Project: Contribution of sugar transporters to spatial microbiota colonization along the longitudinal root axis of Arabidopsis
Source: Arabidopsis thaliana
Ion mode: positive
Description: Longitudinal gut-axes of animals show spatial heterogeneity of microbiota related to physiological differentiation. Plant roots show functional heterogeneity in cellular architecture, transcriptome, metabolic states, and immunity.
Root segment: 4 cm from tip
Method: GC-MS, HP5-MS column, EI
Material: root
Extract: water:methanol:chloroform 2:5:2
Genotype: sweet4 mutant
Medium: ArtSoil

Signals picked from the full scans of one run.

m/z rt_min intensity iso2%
244.1 14.75 1.6e4 -
278.1 14.75 1.6e4 -
177.0 14.75 1.5e4 11
374.2 14.75 1.5e4 -
246.1 14.75 1.5e4 -
269.1 14.75 1.4e4 -
203.1 14.75 1.3e4 -
175.0 14.75 1.2e4 -
173.1 14.75 1.2e4 -
114.0 14.75 1.2e4 -
186.1 14.75 1.1e4 -
102.0 14.75 1.1e4 -
172.1 14.75 1.1e4 -
145.0 14.75 1.0e4 -
83.0 14.75 1.0e4 -
243.1 14.75 9.5e3 -
215.1 14.75 9.1e3 -
466.3 14.75 9.0e3 23
142.0 14.75 8.7e3 -
245.1 14.75 8.1e3 -
344.1 14.75 8.0e3 -
128.0 14.75 7.9e3 -
132.0 14.75 7.6e3 -
279.1 14.75 6.8e3 -
333.1 14.75 6.7e3 -
270.1 14.75 5.8e3 -
99.0 14.75 4.9e3 -
82.0 14.75 4.9e3 -
113.0 14.75 4.6e3 -
188.0 14.75 4.5e3 -
260.1 14.75 4.4e3 -
259.1 14.75 4.4e3 -
87.0 14.75 4.3e3 -
242.1 14.75 4.3e3 -
228.1 14.75 4.2e3 -
209.0 14.75 4.0e3 -
214.1 14.75 4.0e3 -
151.0 14.75 4.0e3 -
240.1 14.75 3.9e3 -
187.1 14.75 3.8e3 -
432.2 14.75 3.6e3 -
67.0 14.75 3.6e3 -
200.1 14.75 3.5e3 -
248.0 14.75 3.5e3 -
141.0 14.75 3.4e3 -
261.1 14.75 3.3e3 -
290.1 14.75 3.1e3 -
342.1 14.75 2.8e3 -
389.1 14.75 2.7e3 -
257.1 14.75 2.5e3 -
198.0 14.75 2.4e3 -
254.0 14.75 2.2e3 -
185.0 14.75 2.0e3 -
288.1 14.75 1.8e3 -
315.1 14.75 1.7e3 -
376.2 14.75 1.3e4 16
343.1 14.75 1.1e4 -
210.1 14.75 1.1e4 13
115.0 14.75 8.7e3 -
202.1 14.75 8.6e3 -
116.0 14.75 8.5e3 -
332.1 14.75 8.4e3 -
464.2 14.75 8.2e3 -
302.1 14.75 7.1e3 -
256.1 14.75 7.0e3 -
268.1 14.75 6.0e3 -
331.1 14.75 5.8e3 -
345.1 14.75 5.4e3 -
358.1 14.75 5.4e3 -
169.0 14.75 5.3e3 -
390.2 14.75 4.4e3 -
88.0 14.75 4.2e3 -
448.2 14.75 4.1e3 -
330.1 14.75 3.7e3 -
144.0 14.75 3.6e3 -
336.1 14.75 3.2e3 17
170.0 14.75 3.2e3 -
303.1 14.75 3.1e3 -
61.0 14.75 2.8e3 -
271.1 14.75 2.7e3 -
97.0 14.75 2.6e3 -
554.3 14.75 2.6e3 -
196.0 14.75 2.3e3 -
280.1 14.75 2.2e3 -
286.0 14.75 2.2e3 -
180.0 14.75 2.2e3 -
391.2 14.75 2.2e3 -
152.0 14.75 2.1e3 -
393.1 14.75 2.1e3 -
112.0 14.75 2.0e3 -
111.0 14.75 2.0e3 -
360.1 14.75 1.9e3 -
68.0 14.75 1.8e3 -
350.1 14.75 1.8e3 -
98.0 14.75 1.8e3 -
359.1 14.76 2.7e3 -
316.1 14.76 2.5e3 -
422.2 14.76 2.1e3 -
227.1 14.79 2.9e3 -
258.1 14.79 2.0e3 -
434.3 14.80 4.2e3 -
435.2 14.80 2.3e3 -
128.1 14.80 1.3e4 -
200.1 14.80 7.6e3 -
228.1 14.80 6.9e3 -
86.0 14.80 5.0e3 -
146.1 14.80 4.3e3 -
329.1 14.80 4.1e3 -
88.1 14.80 3.1e3 -
214.1 14.80 3.0e3 -
112.0 14.80 2.6e3 -
140.0 14.81 4.9e3 -
273.1 14.81 2.8e3 -
313.2 14.81 1.7e3 -
429.2 14.81 2.4e3 -
330.1 14.81 2.1e3 -
188.1 14.81 1.0e4 -
518.3 14.81 6.4e3 -
428.2 14.81 4.1e3 -
403.2 14.81 2.9e3 -
520.2 14.81 2.3e3 -
155.1 14.82 9.9e3 -
254.1 14.82 1.6e4 12
356.2 14.82 3.1e3 -
238.0 14.82 2.1e3 -
303.1 14.82 2.1e3 -
153.1 14.82 2.1e3 -
132.0 14.87 6.5e3 -
299.2 14.88 1.2e4 10
145.0 14.88 3.7e3 -
228.1 14.90 2.4e3 -
210.1 14.90 4.1e3 -
234.1 14.90 3.6e3 -
324.1 14.90 2.0e3 22
191.1 14.90 8.1e3 -
143.0 14.90 3.7e3 -
175.0 14.90 3.5e3 -
203.0 14.90 3.4e3 -
293.1 14.90 3.1e3 -
102.0 14.90 2.6e3 -
135.0 14.90 2.4e3 -
169.0 14.90 2.3e3 -
232.1 14.90 2.2e3 -
269.0 14.90 1.8e3 -
189.1 14.91 1.6e4 -
233.1 14.91 1.0e4 -
307.1 14.91 9.7e3 22
89.0 14.91 9.4e3 -
291.1 14.91 7.7e3 -
305.1 14.91 7.7e3 -
130.0 14.91 6.1e3 -
235.1 14.91 5.7e3 17
163.0 14.91 4.7e3 -
221.1 14.91 4.7e3 -
101.0 14.91 4.3e3 -
177.0 14.91 3.9e3 -
268.1 14.91 3.6e3 -
306.1 14.91 3.6e3 -
214.1 14.91 3.4e3 -
186.0 14.91 3.1e3 -
274.1 14.91 3.0e3 -
292.1 14.91 2.8e3 -
83.0 14.91 2.5e3 -
337.1 14.91 2.4e3 -
245.0 14.91 2.3e3 -
246.1 14.91 2.2e3 -
192.0 14.91 2.0e3 -
273.1 14.91 1.8e3 -
262.1 14.91 1.8e3 -
201.1 14.91 7.6e3 -
230.1 14.91 6.6e3 -
190.0 14.91 4.7e3 -
231.0 14.91 4.7e3 -
172.0 14.91 2.9e3 -
376.1 14.91 2.7e3 27
173.0 14.91 2.3e3 -
216.1 14.91 2.2e3 -
244.1 14.91 2.1e3 -
242.0 14.91 1.9e3 -
344.1 14.91 1.9e3 -
277.1 14.91 8.2e3 -
278.1 14.91 2.9e3 -
202.1 14.93 7.8e3 -
328.1 14.93 3.3e3 -
179.1 14.95 1.1e4 -
180.0 14.95 2.7e3 -
100.0 14.95 1.3e4 -
354.2 14.95 6.6e3 -
382.2 14.95 3.5e3 -
355.1 14.95 3.1e3 -
265.0 14.95 2.4e3 -
192.0 14.95 2.2e3 -
165.0 14.95 1.7e3 -
333.1 14.96 1.8e3 -
245.1 14.97 3.1e3 -
299.2 14.97 4.8e3 -
244.0 15.01 3.5e3 -
205.1 15.02 1.3e4 -
217.1 15.02 1.2e4 -
307.1 15.02 3.3e3 27
